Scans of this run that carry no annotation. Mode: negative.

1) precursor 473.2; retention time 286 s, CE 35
204.5=0.260|400.7=0.130|456.7=1.000|457.7=0.380

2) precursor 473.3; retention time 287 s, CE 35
328.1=0.615|456.8=1.000

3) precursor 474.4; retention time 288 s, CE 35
473.7=1.000

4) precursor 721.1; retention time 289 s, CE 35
298.2=0.551|321.5=0.586|342.4=0.655|346.6=0.465|358.7=0.465|370.3=0.465|376.4=0.431|380.9=0.655|420.5=0.741|452.4=0.638|460.3=1.000|472.7=0.500|488.4=0.569|490.4=0.482|496.5=0.655|500.6=0.482|516.5=0.672|528.5=0.517|536.5=0.431|560.5=0.465|576.5=0.689|596.5=0.517|600.5=0.655|620.7=0.810|640.7=0.465|660.7=0.862|680.7=0.603|700.7=0.534

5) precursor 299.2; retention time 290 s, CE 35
124.6=0.088|134.1=0.031|146.4=0.092|154.2=0.261|154.8=0.158|174.4=0.077|182.3=0.062|192.3=0.062|194.3=0.100|196.3=1.000|210.2=0.173|214.0=0.038|234.5=0.108|238.4=0.892|239.2=0.150|252.0=0.031|252.6=0.050|258.3=0.062|270.5=0.073|278.5=0.465|297.3=0.096

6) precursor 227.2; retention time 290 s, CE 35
138.1=0.221|140.3=0.336|142.2=0.832|154.2=0.127|158.4=0.101|158.8=0.067|162.4=1.000|163.0=0.081|164.4=0.195|166.4=0.181|168.3=0.101|176.4=0.081|178.4=0.463|180.7=0.107|182.5=0.383|186.4=0.443|198.4=0.215|206.4=0.772|227.4=0.295

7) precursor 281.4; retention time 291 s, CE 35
128.5=0.176|148.3=0.294|191.3=0.176|194.4=0.544|195.7=0.118|200.4=0.162|201.2=0.029|204.3=0.176|208.4=0.294|210.8=0.323|216.3=0.103|216.8=0.176|220.5=0.162|232.3=0.206|233.2=0.176|235.1=0.250|236.6=0.485|238.4=0.529|240.4=0.735|241.5=0.294|260.2=0.544|261.0=0.280|281.5=1.000

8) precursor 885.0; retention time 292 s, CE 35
320.5=0.378|326.5=0.267|346.6=0.689|373.0=0.311|391.5=0.222|418.3=0.622|452.8=0.267|474.4=0.422|480.6=0.355|503.3=0.355|510.9=0.267|514.5=0.400|528.4=0.511|550.6=0.355|578.5=0.267|580.5=0.378|586.5=0.244|592.6=0.311|594.6=0.755|640.4=0.533|660.6=0.244|736.3=0.267|744.7=0.467|804.8=0.489|864.8=1.000|866.8=0.289|884.7=0.311|885.0=0.267

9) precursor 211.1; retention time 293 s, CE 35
120.2=0.212|122.4=0.141|122.9=0.035|126.3=0.188|136.4=0.212|138.9=0.106|140.4=0.212|142.5=0.506|146.2=0.118|146.8=0.141|155.4=0.259|166.6=0.341|170.3=0.494|170.7=0.400|172.4=0.224|182.5=0.153|190.4=1.000

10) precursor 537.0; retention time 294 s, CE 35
281.6=0.249|304.4=0.327|310.2=0.164|312.5=0.188|314.4=0.170|320.5=0.273|322.4=0.236|324.4=0.339|328.4=0.406|332.5=0.479|352.4=0.758|362.4=0.182|366.5=0.364|368.4=0.255|372.4=1.000|390.5=0.479|392.4=0.945|396.4=0.224|408.4=0.358|412.4=0.473|416.4=0.194|436.5=0.546|452.4=0.352|456.5=0.473|472.5=0.164|476.5=0.776|496.3=0.667|516.5=0.588

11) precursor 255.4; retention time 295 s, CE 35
106.0=0.027|120.0=0.047|146.9=0.067|150.4=0.173|152.4=0.553|152.8=0.093|162.5=0.153|166.4=0.673|170.3=0.987|171.3=0.280|174.4=0.240|186.5=0.280|190.3=0.347|191.0=0.033|192.4=0.160|194.5=0.620|195.2=0.073|206.2=0.280|210.6=0.580|214.4=1.000|234.3=0.773|236.3=0.567|255.6=0.367

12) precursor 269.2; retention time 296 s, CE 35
112.4=0.168|132.2=0.096|134.1=0.060|142.2=0.180|144.2=0.192|156.2=0.030|164.4=0.856|176.2=0.060|178.1=0.048|180.1=0.096|182.5=0.335|184.4=0.545|188.4=0.138|196.3=0.419|200.2=0.072|202.4=0.347|204.5=0.204|208.3=0.527|220.6=0.311|228.4=0.797|229.1=0.030|248.4=1.000|250.9=0.024

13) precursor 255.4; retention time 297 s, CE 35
128.3=0.099|138.6=0.132|142.4=0.264|150.5=0.281|152.4=0.174|158.3=0.099|166.4=0.132|170.4=1.000|171.6=0.314|174.4=0.149|186.3=0.124|190.2=0.140|190.9=0.091|192.4=0.157|194.9=0.554|210.5=0.190|214.2=0.182|215.4=0.099|234.0=0.083|234.5=0.207|255.3=0.546

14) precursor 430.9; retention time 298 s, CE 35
206.3=0.121|222.4=0.356|246.5=0.259|266.6=0.264|286.3=0.121|294.3=0.121|302.4=0.316|304.3=0.149|306.4=0.983|308.5=0.442|310.3=0.138|314.5=0.144|316.5=0.144|322.4=0.247|326.3=0.293|328.4=0.132|330.4=0.523|338.5=0.362|344.6=0.121|346.3=0.264|350.4=0.569|352.6=0.126|362.3=0.270|364.5=0.126|370.4=0.581|390.4=1.000|410.4=0.719|412.3=0.483

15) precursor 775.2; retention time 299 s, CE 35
306.2=0.296|314.6=0.407|334.0=0.556|340.4=0.593|348.3=0.370|376.3=0.296|392.5=0.333|412.4=0.556|436.5=0.593|437.4=0.296|446.4=1.000|456.4=0.556|486.5=0.852|510.5=0.370|524.9=0.445|530.5=0.630|538.4=0.445|546.5=0.630|550.6=0.815|570.5=0.445|588.5=0.482|628.3=0.333|630.6=0.370|650.5=0.556|691.1=0.815|715.0=0.667|734.7=0.556|775.0=0.333

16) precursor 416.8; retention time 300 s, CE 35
168.5=0.059|248.4=0.072|252.3=0.093|258.5=0.259|270.5=0.057|272.4=0.066|280.6=0.073|302.4=0.045|308.6=0.109|309.8=0.048|310.6=0.061|312.6=0.200|314.5=0.054|316.4=0.047|328.4=0.157|330.2=0.070|332.5=0.148|336.4=0.193|341.7=0.054|352.2=0.122|354.4=0.059|356.4=0.310|370.6=0.156|372.6=0.152|376.4=0.279|396.5=0.184|398.5=0.170|416.4=1.000

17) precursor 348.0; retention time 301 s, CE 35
132.1=0.313|174.5=0.169|177.4=0.036|199.1=0.144|203.1=0.325|235.4=0.144|239.5=0.157|239.9=0.193|241.1=0.120|243.3=0.096|259.0=0.120|263.1=0.120|279.5=0.120|287.3=0.144|299.6=0.289|301.6=1.000|302.4=0.144|307.6=0.325|309.0=0.072|319.6=0.048|327.5=0.277|329.2=0.024|348.4=0.036

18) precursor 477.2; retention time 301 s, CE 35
162.4=0.099|179.9=0.042|188.2=0.024|194.9=0.024|207.0=0.024|282.8=0.028|312.5=0.099|313.7=0.099|314.5=0.113|318.7=0.057|352.4=0.075|371.6=1.000|376.4=0.075|388.3=0.024|396.4=0.040|416.6=0.137|436.5=0.038

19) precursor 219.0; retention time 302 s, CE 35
134.4=0.031|154.2=0.324|155.1=0.041|156.4=0.137|170.4=0.047|171.4=0.080|172.4=1.000|198.4=0.075|199.2=0.039

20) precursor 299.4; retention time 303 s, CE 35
196.3=1.000|238.8=0.484

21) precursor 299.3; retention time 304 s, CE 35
154.1=0.869|196.5=1.000|197.0=0.174|238.0=0.087|238.5=0.837

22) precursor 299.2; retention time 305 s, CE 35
154.3=0.460|252.3=0.027|299.5=1.000

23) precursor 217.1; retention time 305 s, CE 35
108.2=0.128|112.1=0.414|126.4=0.171|128.4=0.386|132.3=0.200|140.1=0.200|152.3=0.128|155.3=0.100|156.4=0.757|166.1=0.086|172.2=0.057|188.5=0.257|196.4=0.643|196.9=1.000|198.5=0.200|217.2=0.243

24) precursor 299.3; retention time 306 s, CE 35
154.2=0.355|175.0=0.056|196.3=0.228|238.4=0.325|299.6=1.000

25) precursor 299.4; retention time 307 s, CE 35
196.2=1.000

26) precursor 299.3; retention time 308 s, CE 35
154.2=0.664|154.9=0.180|196.4=1.000|238.3=0.656|239.3=0.090|252.3=0.106

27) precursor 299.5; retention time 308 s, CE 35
138.2=0.020|154.3=0.785|155.0=0.173|196.8=0.112|299.8=1.000

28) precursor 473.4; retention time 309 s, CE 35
171.5=0.639|172.4=0.621|266.5=1.000|267.2=0.123|298.5=0.801|300.8=0.125

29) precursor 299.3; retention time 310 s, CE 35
155.0=0.103|196.5=1.000|238.4=0.618

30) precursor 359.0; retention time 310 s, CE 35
166.1=0.080|193.0=0.030|198.3=0.121|204.5=0.070|214.2=0.080|216.6=0.060|218.2=0.025|220.2=0.020|230.5=0.171|232.4=0.131|250.4=0.131|254.3=0.307|256.3=0.020|270.4=0.065|274.4=0.618|276.0=0.060|278.4=0.166|290.5=0.070|294.3=0.126|298.4=0.693|299.5=0.106|312.7=0.141|314.2=0.181|314.7=0.146|316.5=0.487|317.3=0.020|318.5=1.000|338.4=0.603

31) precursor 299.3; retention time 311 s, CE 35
154.2=0.156|196.3=0.315|238.4=0.288|278.1=0.007|299.6=1.000

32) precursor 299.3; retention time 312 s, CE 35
154.2=0.384|174.9=0.019|196.2=0.648|212.3=0.031|238.3=0.201|238.8=0.126|299.5=1.000

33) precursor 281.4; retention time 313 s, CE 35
136.2=0.094|150.4=0.089|156.3=0.153|161.4=0.111|170.8=0.064|176.3=0.374|176.9=0.115|178.3=0.072|180.4=0.102|192.4=0.285|194.2=0.213|196.3=0.132|197.0=0.089|204.9=0.119|212.2=0.047|213.2=0.272|217.4=0.106|220.5=1.000|221.2=0.055|235.2=0.128|236.5=0.264|240.2=0.587|241.7=0.106|253.2=0.098|260.3=0.498|261.3=0.132|262.5=0.140|281.4=0.982

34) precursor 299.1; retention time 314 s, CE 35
196.3=1.000|238.3=0.985

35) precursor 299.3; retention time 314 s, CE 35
196.4=0.545|238.4=0.671|299.5=1.000

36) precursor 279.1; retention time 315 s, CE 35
128.3=0.076|136.6=0.076|140.4=0.127|144.3=0.068|152.5=0.085|160.6=0.076|162.3=0.136|170.3=0.076|182.5=0.068|198.2=0.085|206.1=0.051|210.6=0.280|214.4=0.347|218.4=0.534|228.1=0.034|230.2=0.169|232.2=1.000|234.5=0.161|238.4=0.347|258.2=0.585

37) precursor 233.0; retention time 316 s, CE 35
129.2=0.092|150.0=0.039|166.3=0.062|172.4=0.092|186.4=0.249|188.6=0.085|192.5=0.108|196.2=0.030|204.4=0.131|212.4=0.187|214.3=1.000|215.4=0.066|233.4=0.210

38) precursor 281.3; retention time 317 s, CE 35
112.4=0.148|116.4=0.099|160.1=0.037|172.6=0.099|176.1=0.025|176.7=0.531|180.3=0.099|182.4=0.148|185.0=0.111|190.1=0.074|192.3=0.296|193.1=0.049|196.4=0.679|212.6=0.469|216.3=0.197|220.2=0.518|232.6=0.111|234.2=0.457|234.7=0.099|236.0=0.197|240.4=0.753|252.6=0.247|260.4=1.000

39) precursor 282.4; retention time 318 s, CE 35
104.2=0.047|138.3=0.023|152.1=0.020|158.6=0.030|164.3=0.053|166.6=0.056|178.2=0.086|194.3=0.063|198.3=0.086|198.9=0.043|213.3=0.033|214.3=0.033|216.3=0.047|218.5=0.156|221.5=0.050|222.3=0.070|234.9=0.023|236.2=0.033|238.5=0.023|241.3=0.040|242.4=0.100|243.4=0.027|254.2=0.123|261.3=0.027|262.2=0.259|262.8=0.033|264.0=0.033|282.3=1.000

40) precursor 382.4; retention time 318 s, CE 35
144.4=0.141|168.1=0.041|171.6=0.075|186.4=0.022|188.4=0.056|190.3=0.051|208.6=0.039|209.2=0.034|232.7=0.029|234.3=0.044|238.5=0.080|244.4=0.088|254.5=0.029|258.4=0.236|278.6=0.036|286.2=0.073|296.3=0.046|298.2=0.122|302.2=0.192|303.0=0.075|314.0=0.024|314.5=0.056|316.3=0.019|318.6=0.134|322.5=0.358|342.4=0.350|362.5=0.253|382.4=1.000

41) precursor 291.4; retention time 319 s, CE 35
122.4=0.033|166.3=0.300|167.2=0.089|182.4=0.211|186.3=1.000|187.3=0.156|189.6=0.089|202.2=0.167|204.1=0.100|206.4=0.578|208.4=0.144|210.5=0.244|226.4=0.200|227.3=0.144|230.2=0.500|231.2=0.044|234.7=0.244|247.6=0.022|250.3=0.433|262.3=0.100|270.3=0.711|291.2=0.122

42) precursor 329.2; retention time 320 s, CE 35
112.3=0.226|138.3=0.096|160.3=0.096|176.1=0.041|180.3=0.247|182.6=0.165|192.6=0.103|204.6=0.137|208.4=0.089|216.1=0.110|222.2=0.041|224.2=0.165|238.2=0.096|240.8=0.041|244.4=0.110|248.3=0.130|264.2=0.069|268.4=0.528|274.5=0.158|280.4=0.103|282.6=0.151|288.3=0.418|289.2=0.041|300.3=0.048|308.4=1.000|329.6=0.130

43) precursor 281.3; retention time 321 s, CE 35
154.3=0.087|156.4=0.093|166.7=0.158|176.3=0.164|191.9=0.038|194.1=0.066|196.4=0.208|200.2=0.087|204.3=0.076|212.3=0.093|216.5=0.426|220.3=0.590|222.0=0.022|232.4=0.252|234.4=0.366|236.4=0.383|239.1=0.038|240.3=0.536|241.3=0.022|252.4=0.076|260.4=1.000|281.5=0.104

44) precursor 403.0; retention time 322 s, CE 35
206.4=0.089|220.3=0.085|232.1=0.085|236.1=0.108|247.5=0.089|254.4=0.102|258.5=0.138|276.3=0.098|278.5=0.200|282.2=0.108|298.4=0.492|301.7=0.079|302.4=0.164|304.2=0.095|310.6=0.092|314.4=0.302|316.5=0.282|318.4=0.380|322.4=1.000|324.4=0.118|334.2=0.164|338.6=0.184|342.5=1.000|356.4=0.095|358.5=0.144|362.5=0.895|374.5=0.111|382.4=0.842

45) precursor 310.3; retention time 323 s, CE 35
136.4=0.080|164.6=0.029|196.4=0.024|198.6=0.019|204.2=0.029|206.4=0.073|209.5=0.029|213.5=0.058|214.5=0.015|226.4=0.056|240.3=0.034|250.3=0.022|252.6=0.039|263.5=0.049|269.6=0.063|270.2=0.010|270.5=0.022|274.2=0.355|281.3=0.015|289.2=0.039|290.3=0.117|292.2=0.465|293.1=0.015|310.3=1.000

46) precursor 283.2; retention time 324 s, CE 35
130.2=0.203|132.2=0.141|152.6=0.203|158.2=0.352|166.1=0.031|170.3=0.211|174.3=0.094|178.3=0.250|180.3=0.226|194.4=0.336|198.2=0.406|202.2=0.047|214.4=0.109|216.5=0.156|218.2=0.141|219.8=0.023|222.4=0.187|223.0=0.094|236.0=0.031|238.7=0.109|242.4=0.617|254.3=0.125|262.5=1.000|264.6=0.476|283.3=0.234

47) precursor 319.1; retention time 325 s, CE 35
144.4=0.144|146.2=0.063|166.4=0.063|168.5=0.099|170.4=0.225|194.3=0.261|194.8=0.122|196.1=0.036|196.5=0.225|198.4=0.108|204.1=0.068|214.3=0.577|218.4=0.117|220.2=0.081|226.3=0.054|232.4=0.090|234.2=0.221|238.4=0.059|250.6=0.189|254.4=0.176|258.8=0.045|270.0=0.045|278.4=0.270|298.3=1.000|299.0=0.158|300.0=0.045|300.7=0.257|319.1=0.045

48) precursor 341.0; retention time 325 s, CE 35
154.2=0.119|170.0=0.128|187.9=0.083|192.6=0.073|195.1=0.028|196.4=0.339|204.0=0.060|216.4=0.519|228.2=0.096|232.1=0.028|236.4=0.582|238.5=0.500|252.5=0.083|254.1=0.083|260.3=0.330|266.6=0.073|270.3=0.023|272.4=0.073|278.7=0.069|280.4=0.587|292.3=0.028|294.6=0.156|296.7=0.041|300.3=1.000|319.7=0.028|320.4=0.807|322.5=0.142|325.4=0.078

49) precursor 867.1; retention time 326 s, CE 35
298.6=0.583|304.3=0.639|326.3=0.500|332.5=0.500|336.4=0.666|358.4=0.417|362.3=1.000|374.2=0.611|382.3=0.528|394.7=0.805|428.3=0.500|436.3=0.555|462.4=0.583|464.4=0.583|474.4=0.472|486.6=0.611|492.6=0.444|498.7=0.500|509.8=0.417|526.5=0.555|556.5=0.472|558.5=0.833|582.5=0.444|600.8=0.500|602.7=0.500|806.9=0.500|826.8=0.666|846.7=0.666

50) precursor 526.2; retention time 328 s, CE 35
180.2=0.146|248.3=0.286|268.7=0.146|307.4=0.164|310.7=0.296|317.6=0.136|319.3=0.129|324.5=0.160|325.4=0.293|331.6=0.122|338.4=0.115|340.6=0.195|341.5=0.251|342.2=0.136|359.4=0.185|361.4=0.146|376.5=0.178|379.5=0.122|383.5=0.122|401.4=0.199|417.3=0.157|419.5=0.275|437.5=0.146|445.3=0.164|461.5=0.366|465.7=1.000|485.5=0.265|505.5=0.233

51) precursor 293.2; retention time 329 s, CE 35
120.4=0.114|156.1=0.038|158.2=0.038|163.4=0.057|180.0=0.228|188.3=0.057|192.4=0.447|204.5=0.324|206.4=0.105|208.3=0.219|220.6=0.076|228.6=0.200|232.6=0.133|235.6=0.257|248.5=0.352|252.3=0.438|272.2=0.048|272.8=0.400|274.3=1.000|275.2=0.029

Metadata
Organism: Mus musculus
Instrument: ABI Sciex 5500 QTrap
Genotype: wild type
Material: embryonic eye lens
Time: embryonic day 18.5
Method: EMS with IDA, negative mode, C18
Sample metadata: chromatography: Reversed phase; Thermo Accucore C18 (100 x 4.6mm, 2um); sample source: Eye lens tissue
Dataset: Deficiency in glutathione peroxidase 4 (GPX4) results in abnormal lens development and newborn cataract
Accession: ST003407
